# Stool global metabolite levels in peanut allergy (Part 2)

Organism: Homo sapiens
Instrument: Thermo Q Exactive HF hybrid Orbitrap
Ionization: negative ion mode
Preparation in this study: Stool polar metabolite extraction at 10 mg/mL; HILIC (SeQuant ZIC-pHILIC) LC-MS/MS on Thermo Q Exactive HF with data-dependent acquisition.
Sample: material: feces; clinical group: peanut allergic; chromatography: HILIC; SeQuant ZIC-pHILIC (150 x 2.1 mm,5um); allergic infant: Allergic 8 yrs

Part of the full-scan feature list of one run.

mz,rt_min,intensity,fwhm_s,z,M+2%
90.9865,0.05,4.9e4,13,-,-
106.0401,0.08,2.2e5,7,-,-
113.0061,0.10,1.5e5,8,-,-
239.0771,0.10,5.0e4,7,-,-
177.0395,0.10,4.5e4,8,-,-
225.0612,0.10,4.2e4,8,-,-
131.0342,0.12,3.0e5,5,-,-
164.0712,0.12,2.8e5,9,-,-
89.0082,0.12,2.7e5,9,-,-
84.9897,0.12,2.3e5,9,-,-
122.0239,0.12,2.2e5,7,-,-
98.9659,0.12,2.0e5,5,-,-
151.0394,0.12,1.9e5,7,-,-
281.2485,0.12,1.9e5,7,1,-
94.0288,0.12,1.9e5,5,-,-
146.0242,0.12,1.8e5,6,1,-
179.0555,0.12,1.8e5,8,-,-
71.0127,0.12,1.7e5,9,-,-
128.0710,0.12,1.5e5,9,-,-
117.0185,0.12,1.5e5,8,-,-
108.0446,0.12,1.4e5,7,-,-
80.0107,0.12,1.4e5,7,-,-
158.0817,0.12,1.2e5,8,-,-
110.0240,0.12,1.2e5,7,-,-
126.0554,0.12,1.2e5,7,-,-
136.0399,0.12,1.2e5,5,-,-
136.0763,0.12,1.1e5,9,-,-
74.0236,0.12,1.1e5,12,-,-
137.1039,0.12,1.1e5,5,-,-
157.0865,0.12,1.1e5,7,-,-
144.0661,0.12,1.1e5,8,-,-
193.0710,0.12,1.0e5,12,-,-
145.0501,0.12,1.0e5,5,-,-
143.0707,0.12,9.9e4,12,-,-
148.0432,0.12,9.9e4,7,-,-
128.9799,0.12,9.4e4,5,-,-
127.0393,0.12,9.4e4,7,-,-
137.0237,0.12,9.2e4,9,-,-
142.0501,0.12,8.7e4,10,-,-
113.0348,0.12,8.4e4,18,-,-
144.0448,0.12,8.2e4,6,-,-
100.0395,0.12,8.0e4,18,-,-
163.0610,0.12,7.7e4,14,-,-
171.1022,0.12,7.6e4,10,-,-
139.0507,0.12,7.4e4,7,-,-
160.0611,0.12,7.1e4,7,-,-
151.0509,0.12,7.1e4,5,-,-
134.0465,0.12,6.8e4,9,-,-
114.0187,0.12,6.7e4,10,-,-
83.0127,0.12,6.7e4,5,-,-
181.0711,0.12,6.6e4,8,-,-
140.0347,0.12,6.5e4,5,-,-
162.0555,0.12,6.3e4,10,-,-
127.0506,0.12,6.0e4,5,-,-
108.0057,0.12,6.0e4,9,-,-
91.9980,0.12,6.0e4,6,-,-
165.0664,0.12,6.0e4,9,-,-
95.0241,0.12,5.9e4,7,-,-
135.0653,0.12,5.8e4,5,-,-
165.0552,0.12,5.7e4,7,-,-
121.0499,0.12,5.7e4,8,-,-
123.0554,0.12,5.5e4,13,-,-
142.0865,0.12,5.3e4,7,-,-
129.0187,0.12,5.3e4,12,-,-
279.2332,0.12,5.3e4,7,-,-
152.0710,0.12,5.3e4,5,-,-
162.0485,0.12,5.3e4,11,-,-
137.0351,0.12,5.2e4,9,-,-
301.2382,0.12,5.1e4,7,-,-
122.0321,0.12,5.1e4,7,-,-
133.0500,0.12,5.0e4,9,-,-
159.0657,0.12,4.9e4,12,-,-
167.0819,0.12,4.6e4,5,-,-
138.0190,0.12,4.6e4,11,-,-
104.9992,0.12,4.6e4,7,-,-
112.0509,0.12,4.4e4,7,-,-
96.0080,0.12,4.3e4,6,-,-
144.1025,0.12,4.2e4,12,-,-
154.0504,0.12,4.1e4,10,-,-
147.0655,0.12,4.1e4,10,-,-
85.0284,0.14,2.3e5,9,-,-
171.1386,0.14,2.0e5,13,1,-
199.1699,0.14,1.3e5,10,-,-
165.0404,0.14,1.2e5,13,-,-
233.1546,0.14,1.0e5,13,-,-
149.0602,0.14,9.0e4,14,-,-
178.0868,0.14,8.8e4,6,-,-
93.0003,0.14,8.4e4,22,-,-
184.9674,0.14,7.8e4,7,-,-
86.0238,0.14,7.6e4,11,-,-
112.0396,0.14,6.8e4,7,-,-
138.0553,0.14,6.5e4,7,-,-
199.0757,0.14,6.3e4,10,-,-
227.2015,0.14,5.9e4,12,-,-
284.2673,0.14,5.8e4,11,-,-
239.0594,0.16,6.0e4,10,-,-
122.9667,0.16,5.6e4,8,-,-
85.9985,0.16,4.9e4,7,-,-
129.0913,0.20,7.8e4,22,-,-
151.0397,0.23,6.7e4,13,-,-
83.0240,0.25,2.8e5,4,-,-
109.0399,0.25,1.9e5,10,-,-
92.0244,0.25,7.5e4,12,-,-
136.0511,0.25,5.1e4,9,-,-
97.0397,0.25,4.5e4,7,-,-
107.0354,0.27,1.3e5,5,-,-
132.0560,0.27,9.5e4,8,-,-
138.0667,0.27,4.5e4,9,-,-
116.9277,0.29,9.2e4,14,-,-
89.0389,0.34,9.9e4,8,-,-
115.0393,0.36,8.3e4,18,-,-
235.1700,0.36,6.2e4,186,-,-
116.9277,0.38,5.9e4,8,-,-
92.0206,0.42,5.4e4,20,-,-
103.9980,0.44,4.6e4,27,-,-
89.0081,0.46,8.1e4,23,-,-
136.0762,0.46,4.9e4,13,-,-
105.9351,0.51,4.1e4,17,-,-
122.9668,0.53,1.5e5,15,-,-
116.9277,0.53,4.3e4,19,-,-
114.9355,0.53,4.2e4,8,-,-
124.0397,0.55,4.9e4,6,-,-
125.0349,0.57,7.8e4,10,-,-
114.0552,0.64,4.6e4,14,-,-
103.9980,0.66,5.8e4,26,-,-
114.9355,0.66,4.1e4,9,-,-
124.0397,0.70,4.4e4,9,-,-
115.0393,0.72,4.8e4,18,-,-
89.0085,0.76,5.2e4,6,-,-
109.0399,0.76,4.1e4,13,-,-
89.0387,0.81,5.6e4,40,-,-
125.0349,0.85,5.8e4,16,-,-
114.9355,0.89,4.5e4,12,-,-
89.0085,0.96,4.6e4,10,-,-
103.9980,1.05,5.3e4,14,-,-
115.0392,1.05,4.8e4,12,-,-
91.0389,1.07,8.1e4,21,-,-
115.0392,1.18,4.4e4,10,-,-
125.0348,1.18,4.3e4,12,-,-
109.0398,1.18,4.3e4,29,-,-
114.9354,1.22,4.2e4,16,-,-
90.9703,1.35,6.7e4,100,-,-
89.0081,1.38,5.0e4,14,-,-
125.0349,1.40,4.5e4,16,-,-
95.9791,1.40,4.0e4,20,-,-
89.0383,1.42,5.0e4,18,-,-
115.0391,1.42,4.4e4,15,-,-
91.0389,1.46,7.9e4,55,-,-
87.0077,1.54,6.3e4,96,-,-
98.0237,1.56,8.8e4,89,-,-
114.9355,1.56,4.7e4,14,-,-
101.9799,1.63,4.5e4,47,-,-
89.0385,1.65,5.0e4,23,-,-
89.0084,1.69,4.6e4,5,-,-
89.0388,1.74,4.3e4,9,-,-
93.0167,1.76,6.9e4,69,-,-
92.0243,1.80,4.0e4,46,-,-
106.0401,1.87,2.7e5,10,-,-
109.0399,1.87,4.8e4,20,-,-
114.9354,1.89,4.3e4,22,-,-
101.0234,1.91,1.1e5,46,-,-
93.0003,1.91,5.1e4,92,-,-
89.0386,1.93,4.6e4,20,-,-
129.0550,1.98,5.1e4,33,-,-
116.0708,2.09,1.2e5,43,-,-
172.9574,2.09,4.1e4,68,-,-
89.0084,2.11,4.5e4,8,-,-
228.9316,2.13,2.5e5,134,1,-
334.8960,2.13,8.9e4,144,-,-
115.0755,2.15,1.8e5,89,-,-
169.0977,2.15,5.3e4,143,-,-
93.0178,2.15,4.5e4,78,-,-
114.9355,2.22,4.4e4,20,-,-
74.9897,2.24,8.2e4,129,-,-
89.0081,2.24,4.3e4,10,-,-
93.0003,2.26,5.2e4,49,-,-
129.0549,2.26,4.7e4,13,-,-
122.9667,2.28,2.6e5,119,-,-
294.9035,2.28,1.6e5,135,-,-
92.0206,2.28,8.6e4,129,-,-
400.8677,2.30,9.2e4,136,-,-
80.0107,2.30,8.1e4,67,-,-
114.9354,2.30,4.2e4,5,-,-
89.0385,2.33,4.2e4,16,-,-
162.9596,2.41,1.5e5,144,-,-
166.9568,2.44,3.1e5,134,1,-
272.9217,2.44,6.8e4,138,-,-
93.0176,2.44,4.3e4,7,-,-
106.0401,2.46,2.6e5,8,1,-
184.9675,2.48,1.4e5,124,-,-
103.9979,2.48,6.5e4,92,-,-
169.0977,2.48,4.5e4,12,1,-
95.9792,2.52,4.3e4,21,-,-
588.4666,2.64,1.1e5,14,1,-
465.1229,2.64,5.9e4,10,1,-
123.9014,2.64,5.4e4,18,-,-
129.0550,2.64,4.9e4,25,-,-
161.0451,2.64,4.2e4,12,-,-
479.3204,2.66,2.4e5,14,1,-
527.3051,2.66,1.7e5,16,1,-
